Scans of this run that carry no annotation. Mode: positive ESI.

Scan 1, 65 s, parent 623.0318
287.9487 : 4%; 289.9435 : 7%; 291.9375 : 4%; 329.9584 : 4%; 331.9542 : 10%; 351.9596 : 7%; 353.9557 : 5%; 393.9701 : 23%;
395.9663 : 6%; 413.9787 : 14%; 415.9721 : 14%; 455.9873 : 18%; 457.9822 : 7%; 475.9932 : 20%; 477.9893 : 41%; 478.9883 : 4%;
540.0060 : 99%; 541.0089 : 10%; 558.0173 : 36%; 559.0179 : 4%; 623.0312 : 100%

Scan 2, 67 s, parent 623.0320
289.9430 : 8%; 331.9539 : 11%; 333.9488 : 4%; 351.9611 : 8%; 353.9556 : 5%; 373.9644 : 4%; 393.9703 : 22%; 395.9661 : 4%;
413.9764 : 13%; 415.9719 : 15%; 455.9872 : 19%; 457.9857 : 6%; 475.9937 : 22%; 477.9890 : 37%; 478.9898 : 4%; 540.0059 : 100%;
541.0089 : 13%; 558.0173 : 34%; 559.0200 : 4%; 623.0317 : 99%

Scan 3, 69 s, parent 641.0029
336.9546 : 9%; 395.0204 : 8%; 461.7794 : 8%; 602.0215 : 100%; 603.0212 : 14%; 640.9984 : 14%

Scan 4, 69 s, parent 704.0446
125.9961 : 4%; 218.9600 : 4%; 477.9792 : 4%; 602.0204 : 18%; 622.0254 : 4%; 644.0150 : 100%; 645.0045 : 11%; 646.0280 : 6%

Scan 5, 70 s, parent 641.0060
272.0422 : 13%; 602.0191 : 100%; 603.0225 : 15%; 631.0016 : 12%; 640.9966 : 23%

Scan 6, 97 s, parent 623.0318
287.9461 : 4%; 289.9442 : 7%; 290.9290 : 4%; 291.9377 : 5%; 311.9471 : 4%; 331.9540 : 10%; 351.9593 : 7%; 353.9545 : 5%;
373.9617 : 4%; 393.9708 : 23%; 413.9776 : 14%; 415.9712 : 12%; 455.9870 : 19%; 457.9822 : 6%; 475.9950 : 21%; 477.9905 : 40%;
540.0067 : 99%; 541.0093 : 12%; 558.0173 : 32%; 559.0215 : 4%; 623.0319 : 100%

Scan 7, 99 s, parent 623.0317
289.9436 : 7%; 290.9283 : 4%; 331.9532 : 11%; 351.9590 : 7%; 353.9552 : 5%; 393.9709 : 22%; 395.9658 : 4%; 413.9771 : 14%;
415.9739 : 15%; 455.9877 : 21%; 457.9823 : 5%; 475.9940 : 21%; 477.9896 : 38%; 478.9887 : 4%; 540.0062 : 100%; 541.0100 : 12%;
558.0162 : 33%; 623.0316 : 98%

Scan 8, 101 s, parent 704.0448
488.7062 : 4%; 582.0098 : 4%; 602.0198 : 20%; 622.0402 : 6%; 644.0095 : 100%; 645.0064 : 7%; 665.9632 : 4%; 686.9843 : 6%

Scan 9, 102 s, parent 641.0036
455.9830 : 8%; 540.0081 : 14%; 582.0417 : 7%; 602.0220 : 100%; 603.0272 : 13%; 622.0372 : 8%; 640.9957 : 9%

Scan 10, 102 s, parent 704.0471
139.9672 : 5%; 582.0217 : 8%; 602.0090 : 13%; 644.0140 : 100%; 645.0185 : 15%; 683.9902 : 5%

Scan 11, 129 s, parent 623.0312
287.9465 : 4%; 289.9420 : 6%; 290.9274 : 4%; 291.9378 : 4%; 329.9573 : 4%; 331.9545 : 11%; 351.9602 : 8%; 353.9540 : 4%;
373.9633 : 4%; 393.9705 : 23%; 413.9756 : 15%; 415.9743 : 14%; 455.9864 : 18%; 457.9832 : 6%; 475.9935 : 21%; 477.9890 : 34%;
478.9898 : 5%; 540.0058 : 100%; 541.0074 : 12%; 558.0162 : 32%; 559.0209 : 4%; 623.0318 : 98%

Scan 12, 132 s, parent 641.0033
448.9154 : 8%; 518.0054 : 11%; 546.0801 : 8%; 602.0237 : 100%; 603.0345 : 11%; 641.0002 : 52%

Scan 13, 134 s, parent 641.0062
478.7790 : 10%; 539.9860 : 10%; 582.0217 : 15%; 602.0259 : 100%; 603.0188 : 19%

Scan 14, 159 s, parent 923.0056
301.0736 : 100%; 302.0740 : 11%; 303.0684 : 6%; 644.0131 : 5%; 923.0122 : 27%

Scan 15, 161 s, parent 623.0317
269.9366 : 4%; 287.9494 : 4%; 289.9439 : 5%; 291.9389 : 4%; 331.9550 : 11%; 351.9612 : 7%; 353.9550 : 4%; 373.9640 : 4%;
393.9708 : 23%; 413.9764 : 13%; 415.9711 : 12%; 455.9873 : 17%; 457.9831 : 6%; 475.9938 : 22%; 477.9899 : 36%; 478.9910 : 4%;
540.0063 : 99%; 541.0072 : 11%; 558.0175 : 30%; 559.0181 : 4%; 623.0322 : 100%

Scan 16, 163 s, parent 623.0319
287.9460 : 4%; 289.9436 : 7%; 290.9257 : 4%; 329.9576 : 4%; 331.9526 : 11%; 351.9600 : 9%; 353.9558 : 5%; 393.9708 : 20%;
413.9754 : 14%; 415.9722 : 13%; 455.9862 : 21%; 457.9840 : 5%; 475.9927 : 19%; 477.9886 : 39%; 478.9881 : 4%; 540.0049 : 100%;
541.0073 : 11%; 558.0158 : 30%; 559.0193 : 4%; 623.0304 : 98%

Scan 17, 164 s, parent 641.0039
301.1499 : 7%; 496.0287 : 6%; 538.0177 : 7%; 602.0253 : 100%; 603.0171 : 10%

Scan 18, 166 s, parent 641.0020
228.9637 : 7%; 254.9465 : 6%; 540.0175 : 7%; 542.0128 : 9%; 559.0298 : 6%; 582.0187 : 8%; 602.0223 : 100%; 603.0252 : 14%

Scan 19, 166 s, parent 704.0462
250.0284 : 4%; 522.7809 : 4%; 582.0092 : 7%; 602.0137 : 11%; 623.0193 : 4%; 644.0137 : 100%; 645.0105 : 10%; 646.0242 : 4%

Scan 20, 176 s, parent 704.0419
349.1375 : 5%; 383.4360 : 4%; 526.9955 : 4%; 544.2617 : 4%; 547.9751 : 4%; 581.9894 : 4%; 602.0205 : 4%; 603.9137 : 5%;
622.0189 : 7%; 644.0089 : 100%; 645.0141 : 14%

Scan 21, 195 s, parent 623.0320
269.9369 : 4%; 287.9483 : 5%; 289.9418 : 8%; 290.9280 : 5%; 291.9388 : 4%; 329.9587 : 4%; 331.9536 : 9%; 333.9491 : 4%;
351.9598 : 8%; 353.9555 : 4%; 373.9631 : 4%; 393.9706 : 22%; 395.9644 : 4%; 413.9766 : 12%; 415.9721 : 14%; 455.9875 : 18%;
457.9816 : 6%; 475.9918 : 23%; 477.9889 : 35%; 478.9852 : 4%; 540.0058 : 93%; 541.0089 : 12%; 558.0173 : 30%; 559.0164 : 5%;
623.0314 : 100%

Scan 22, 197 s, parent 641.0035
351.9541 : 10%; 375.1407 : 10%; 458.8277 : 10%; 542.0152 : 10%; 602.0221 : 100%; 603.0251 : 20%; 622.0173 : 10%; 641.0067 : 34%

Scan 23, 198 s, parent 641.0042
519.9866 : 8%; 582.0207 : 8%; 602.0266 : 100%; 603.0244 : 14%; 622.0236 : 13%; 641.0101 : 9%

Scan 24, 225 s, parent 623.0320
269.9369 : 4%; 287.9489 : 4%; 289.9427 : 7%; 290.9255 : 4%; 329.9577 : 4%; 331.9540 : 13%; 333.9472 : 4%; 351.9603 : 7%;
353.9554 : 4%; 373.9636 : 5%; 393.9700 : 19%; 395.9667 : 5%; 413.9764 : 14%; 415.9731 : 13%; 455.9880 : 20%; 457.9827 : 6%;
475.9936 : 21%; 477.9898 : 41%; 478.9870 : 4%; 540.0057 : 100%; 541.0093 : 9%; 558.0167 : 33%; 623.0319 : 95%

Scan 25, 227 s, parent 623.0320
269.9384 : 4%; 287.9466 : 4%; 289.9436 : 5%; 290.9280 : 4%; 291.9384 : 4%; 329.9570 : 5%; 331.9534 : 11%; 333.9492 : 4%;
351.9594 : 9%; 353.9570 : 5%; 373.9623 : 4%; 393.9694 : 23%; 413.9770 : 14%; 415.9718 : 12%; 455.9857 : 20%; 457.9840 : 6%;
475.9934 : 21%; 477.9893 : 38%; 478.9851 : 4%; 540.0063 : 98%; 541.0067 : 11%; 558.0158 : 37%; 559.0174 : 4%; 623.0314 : 100%

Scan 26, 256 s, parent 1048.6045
208.0633 : 7%; 337.2525 : 14%; 338.2526 : 2%; 417.3433 : 3%; 462.2660 : 100%; 463.2698 : 27%; 464.2670 : 7%; 465.2675 : 2%;
476.3444 : 4%; 480.2772 : 35%; 481.2767 : 14%; 482.2792 : 4%; 498.2877 : 32%; 499.2942 : 9%; 500.2939 : 3%; 516.2997 : 37%;
517.2977 : 9%; 538.2843 : 2%

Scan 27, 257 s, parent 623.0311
269.9366 : 4%; 287.9461 : 4%; 289.9415 : 7%; 331.9540 : 10%; 351.9597 : 8%; 353.9568 : 4%; 393.9697 : 22%; 395.9697 : 4%;
413.9765 : 13%; 415.9723 : 13%; 455.9869 : 18%; 457.9825 : 6%; 475.9923 : 18%; 477.9876 : 38%; 478.9809 : 4%; 540.0046 : 100%;
541.0076 : 11%; 558.0172 : 37%; 559.0192 : 4%; 623.0309 : 100%

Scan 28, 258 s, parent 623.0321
269.9389 : 5%; 289.9427 : 8%; 291.9385 : 4%; 331.9534 : 11%; 351.9593 : 8%; 353.9554 : 4%; 373.9648 : 5%; 393.9697 : 23%;
395.9682 : 4%; 413.9777 : 14%; 415.9721 : 13%; 455.9876 : 18%; 457.9811 : 7%; 475.9931 : 24%; 477.9885 : 39%; 478.9841 : 5%;
540.0055 : 100%; 541.0074 : 11%; 558.0162 : 31%; 559.0193 : 4%; 623.0302 : 97%

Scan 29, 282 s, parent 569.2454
170.1133 : 11%; 182.0810 : 12%; 253.1900 : 9%; 347.2741 : 10%; 374.3059 : 7%; 412.2842 : 10%; 437.2270 : 9%; 455.3084 : 15%;
469.3363 : 18%; 470.2849 : 9%; 471.3375 : 13%; 473.3245 : 11%; 475.3410 : 32%; 484.7138 : 8%; 487.3383 : 90%; 488.3406 : 23%;
489.2949 : 13%; 489.3468 : 8%; 490.3080 : 11%; 504.2604 : 9%; 517.2448 : 11%; 528.2449 : 16%; 535.2365 : 8%; 545.2507 : 29%;
546.2481 : 9%; 551.2466 : 32%; 553.2574 : 21%; 569.2437 : 100%

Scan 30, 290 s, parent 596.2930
174.9953 : 4%; 227.1536 : 4%; 253.1995 : 4%; 322.2139 : 4%; 385.2345 : 4%; 397.0321 : 4%; 445.2369 : 6%; 465.2447 : 5%;
482.2773 : 6%; 483.2510 : 11%; 499.2586 : 5%; 501.2650 : 21%; 502.2622 : 7%; 517.2867 : 4%; 518.2933 : 7%; 519.2825 : 19%;
563.2057 : 4%; 578.2807 : 21%; 581.2203 : 4%; 583.2598 : 4%; 594.2807 : 11%; 596.2897 : 100%

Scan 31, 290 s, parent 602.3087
136.9908 : 6%; 178.9965 : 6%; 294.3513 : 6%; 299.0402 : 6%; 427.2191 : 6%; 445.2346 : 7%; 464.2460 : 6%; 465.2581 : 6%;
473.1994 : 7%; 483.2539 : 14%; 484.2658 : 8%; 486.2651 : 6%; 501.2657 : 15%; 502.2601 : 11%; 503.2737 : 6%; 519.2774 : 21%;
520.2845 : 12%; 563.1319 : 6%; 581.2192 : 9%; 599.3055 : 7%; 600.2358 : 10%; 600.2817 : 20%; 600.3198 : 10%; 602.3082 : 100%

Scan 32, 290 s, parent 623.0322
125.9914 : 4%; 269.9355 : 4%; 287.9482 : 5%; 289.9454 : 8%; 290.9260 : 5%; 329.9581 : 4%; 331.9539 : 12%; 351.9596 : 7%;
352.9435 : 4%; 353.9561 : 5%; 373.9636 : 5%; 393.9703 : 25%; 395.9674 : 5%; 413.9765 : 13%; 415.9713 : 15%; 455.9876 : 18%;
457.9826 : 6%; 475.9929 : 24%; 477.9896 : 38%; 478.9896 : 4%; 540.0057 : 100%; 541.0090 : 12%; 558.0153 : 36%; 623.0309 : 96%

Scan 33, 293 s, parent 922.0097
142.9378 : 1%; 235.0871 : 1%; 264.2679 : 2%; 355.2600 : 11%; 356.2633 : 4%; 361.2866 : 1%; 369.3113 : 2%; 373.2719 : 4%;
374.2751 : 3%; 381.3108 : 2%; 383.3249 : 1%; 384.3409 : 1%; 397.3080 : 1%; 417.3366 : 2%; 431.2744 : 4%; 447.2583 : 1%;
453.2568 : 2%; 463.2892 : 1%; 466.2478 : 1%; 479.2875 : 1%; 513.2134 : 1%; 516.2593 : 1%; 517.2203 : 1%; 545.2093 : 8%;
546.2047 : 2%; 650.3647 : 1%; 789.9932 : 2%; 922.0084 : 100%

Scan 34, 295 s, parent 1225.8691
355.2626 : 43%; 356.2661 : 11%; 373.2730 : 100%; 374.2766 : 26%; 375.2793 : 3%; 391.2838 : 8%; 392.2868 : 2%; 781.5601 : 3%;
799.5706 : 9%; 800.5750 : 5%; 817.5814 : 33%; 818.5840 : 19%; 819.5879 : 5%

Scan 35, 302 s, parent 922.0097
414.2991 : 2%; 470.2866 : 2%; 471.2899 : 3%; 472.3031 : 73%; 473.3064 : 19%; 474.3142 : 4%; 502.2574 : 2%; 556.2635 : 2%;
677.9822 : 2%; 789.9868 : 3%; 922.0095 : 100%

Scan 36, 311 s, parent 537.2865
99.0829 : 2%; 109.0630 : 2%; 109.0989 : 4%; 159.1200 : 4%; 184.0749 : 5%; 190.1665 : 2%; 200.1313 : 2%; 222.0738 : 2%;
281.2247 : 4%; 365.3230 : 4%; 381.3159 : 3%; 382.2129 : 3%; 383.3309 : 4%; 384.3292 : 2%; 401.3443 : 4%; 421.2979 : 3%;
439.3205 : 68%; 440.3267 : 21%; 441.3357 : 7%; 457.3309 : 100%; 458.3326 : 36%; 459.3446 : 37%; 460.3499 : 15%; 463.2891 : 4%;
504.3047 : 4%; 505.3086 : 3%; 520.2178 : 2%; 535.2844 : 3%

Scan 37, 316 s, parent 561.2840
128.0641 : 5%; 142.9392 : 100%; 148.0044 : 46%; 175.1483 : 5%; 201.1637 : 8%; 214.1123 : 4%; 215.1756 : 4%; 250.1090 : 5%;
270.2343 : 5%; 272.2042 : 5%; 291.0316 : 4%; 378.1627 : 6%; 382.3168 : 7%; 396.2131 : 4%; 402.3189 : 6%; 419.2922 : 6%;
441.3346 : 5%; 460.3540 : 5%; 506.3347 : 7%; 526.2963 : 7%; 528.3081 : 50%; 561.2792 : 82%

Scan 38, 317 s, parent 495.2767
109.1019 : 9%; 131.0874 : 7%; 133.0992 : 8%; 143.0827 : 11%; 149.1293 : 8%; 155.0837 : 14%; 169.1002 : 14%; 173.0966 : 22%;
173.1335 : 9%; 174.1021 : 11%; 183.1171 : 22%; 199.1490 : 7%; 209.1314 : 19%; 210.1463 : 8%; 211.1506 : 9%; 223.1482 : 15%;
225.1612 : 7%; 227.1457 : 11%; 237.1634 : 22%; 257.2233 : 7%; 267.1751 : 23%; 321.2567 : 72%; 322.2610 : 22%; 379.2996 : 100%;
380.3013 : 44%; 397.3077 : 17%; 398.3165 : 9%; 415.3225 : 9%

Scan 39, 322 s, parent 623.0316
289.9436 : 6%; 291.9391 : 4%; 329.9589 : 4%; 331.9535 : 12%; 333.9508 : 4%; 351.9614 : 9%; 353.9571 : 4%; 373.9638 : 4%;
393.9697 : 19%; 395.9672 : 4%; 413.9755 : 12%; 415.9732 : 13%; 455.9876 : 17%; 457.9824 : 7%; 475.9936 : 20%; 477.9895 : 39%;
478.9869 : 4%; 540.0048 : 99%; 541.0092 : 13%; 558.0172 : 32%; 623.0323 : 100%

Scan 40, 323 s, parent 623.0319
269.9371 : 5%; 287.9466 : 5%; 289.9424 : 6%; 290.9281 : 5%; 291.9388 : 4%; 329.9574 : 4%; 331.9548 : 10%; 333.9510 : 4%;
351.9601 : 7%; 352.9430 : 4%; 353.9548 : 6%; 391.9758 : 3%; 393.9718 : 21%; 395.9658 : 4%; 413.9771 : 13%; 415.9723 : 15%;
455.9890 : 19%; 457.9820 : 5%; 475.9948 : 25%; 477.9901 : 38%; 478.9965 : 4%; 540.0061 : 100%; 541.0092 : 14%; 558.0155 : 35%;
559.0199 : 4%; 623.0327 : 97%

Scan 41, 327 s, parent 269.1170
103.0561 : 4%; 105.0350 : 68%; 106.0397 : 3%; 110.0598 : 2%; 131.0493 : 7%; 132.0566 : 2%; 179.0862 : 3%; 181.1072 : 3%;
190.1044 : 3%; 191.0720 : 13%; 193.0764 : 2%; 194.0732 : 32%; 195.0729 : 10%; 203.0158 : 3%; 209.0958 : 100%; 210.0989 : 15%;
225.0790 : 3%

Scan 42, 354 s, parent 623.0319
269.9369 : 4%; 287.9484 : 6%; 289.9442 : 6%; 290.9294 : 5%; 291.9400 : 4%; 329.9588 : 4%; 331.9533 : 12%; 333.9516 : 4%;
349.9666 : 3%; 351.9602 : 9%; 352.9467 : 4%; 353.9577 : 4%; 373.9653 : 5%; 393.9709 : 22%; 395.9672 : 4%; 413.9767 : 14%;
415.9737 : 14%; 416.9685 : 3%; 455.9890 : 20%; 457.9859 : 6%; 475.9937 : 21%; 477.9899 : 39%; 478.9864 : 4%; 540.0074 : 100%;
541.0102 : 11%; 558.0173 : 37%; 559.0170 : 5%; 623.0321 : 90%

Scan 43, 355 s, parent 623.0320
269.9357 : 3%; 287.9454 : 4%; 289.9418 : 6%; 290.9282 : 4%; 291.9372 : 5%; 292.9249 : 3%; 329.9583 : 4%; 331.9536 : 11%;
333.9509 : 4%; 351.9609 : 7%; 353.9574 : 5%; 373.9617 : 4%; 393.9706 : 24%; 395.9653 : 4%; 413.9760 : 16%; 415.9723 : 12%;
455.9868 : 19%; 457.9850 : 5%; 475.9934 : 23%; 477.9890 : 38%; 540.0057 : 100%; 541.0103 : 13%; 558.0165 : 32%; 559.0192 : 4%;
623.0319 : 90%

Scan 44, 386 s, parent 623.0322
287.9486 : 4%; 289.9444 : 6%; 291.9370 : 4%; 331.9529 : 13%; 333.9503 : 4%; 349.9655 : 3%; 351.9598 : 8%; 353.9538 : 5%;
373.9662 : 4%; 393.9705 : 24%; 395.9658 : 5%; 413.9771 : 15%; 415.9725 : 16%; 455.9874 : 13%; 457.9825 : 7%; 475.9940 : 24%;
477.9886 : 35%; 478.9882 : 4%; 540.0059 : 100%; 541.0084 : 11%; 558.0173 : 33%; 559.0175 : 3%; 623.0317 : 96%

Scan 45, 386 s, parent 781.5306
184.0760 : 6%; 258.9562 : 3%; 472.3515 : 4%; 693.9895 : 3%; 715.9612 : 3%; 781.5308 : 100%

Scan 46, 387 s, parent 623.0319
287.9470 : 4%; 289.9434 : 9%; 290.9272 : 4%; 291.9394 : 4%; 292.9250 : 3%; 329.9580 : 4%; 331.9527 : 11%; 351.9594 : 8%;
353.9533 : 4%; 373.9656 : 3%; 391.9726 : 4%; 393.9714 : 22%; 395.9672 : 5%; 413.9771 : 14%; 415.9723 : 15%; 455.9876 : 20%;
457.9842 : 6%; 475.9939 : 23%; 476.9925 : 4%; 477.9883 : 34%; 478.9891 : 5%; 540.0058 : 100%; 541.0067 : 12%; 558.0176 : 29%;
559.0215 : 3%; 623.0317 : 87%

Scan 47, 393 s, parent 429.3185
140.1216 : 5%; 145.0191 : 5%; 219.0465 : 5%; 311.2933 : 100%; 312.2952 : 18%; 313.3109 : 5%; 324.3243 : 17%; 325.3215 : 5%;
429.3173 : 82%

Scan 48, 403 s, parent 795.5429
174.8789 : 2%; 177.1103 : 2%; 184.0711 : 4%; 453.8054 : 2%; 711.9116 : 2%; 729.9579 : 2%; 731.9450 : 2%; 793.5905 : 2%;
795.5436 : 100%

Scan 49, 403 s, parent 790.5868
124.9990 : 6%; 133.0852 : 42%; 134.0903 : 9%; 175.0999 : 6%; 177.1115 : 54%; 184.0737 : 100%; 185.0757 : 15%; 195.1196 : 7%;
221.1414 : 18%; 223.1510 : 5%; 265.1653 : 14%; 307.0880 : 5%; 309.1904 : 5%; 423.8079 : 6%; 515.1246 : 6%; 547.3216 : 6%;
591.3615 : 11%; 592.3771 : 6%; 790.5843 : 12%

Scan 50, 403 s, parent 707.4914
125.0075 : 1%; 133.0861 : 1%; 177.1092 : 1%; 184.0746 : 2%; 324.9803 : 1%; 371.2314 : 1%; 644.0198 : 1%; 707.4920 : 100%

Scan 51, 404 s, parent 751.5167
107.9658 : 1%; 177.1149 : 3%; 184.0744 : 4%; 221.1270 : 1%; 348.9309 : 1%; 529.2180 : 1%; 666.4284 : 1%; 751.5173 : 100%

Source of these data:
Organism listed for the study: Chordata
Instrument: maXis
Sample: extract: methanol (100%); method: C18 reverse phase, ESI positive, maXis Impact HD; material: feces (bile acid extract); health: no disease reported; animal group: birds
Data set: TEST Bile Acids
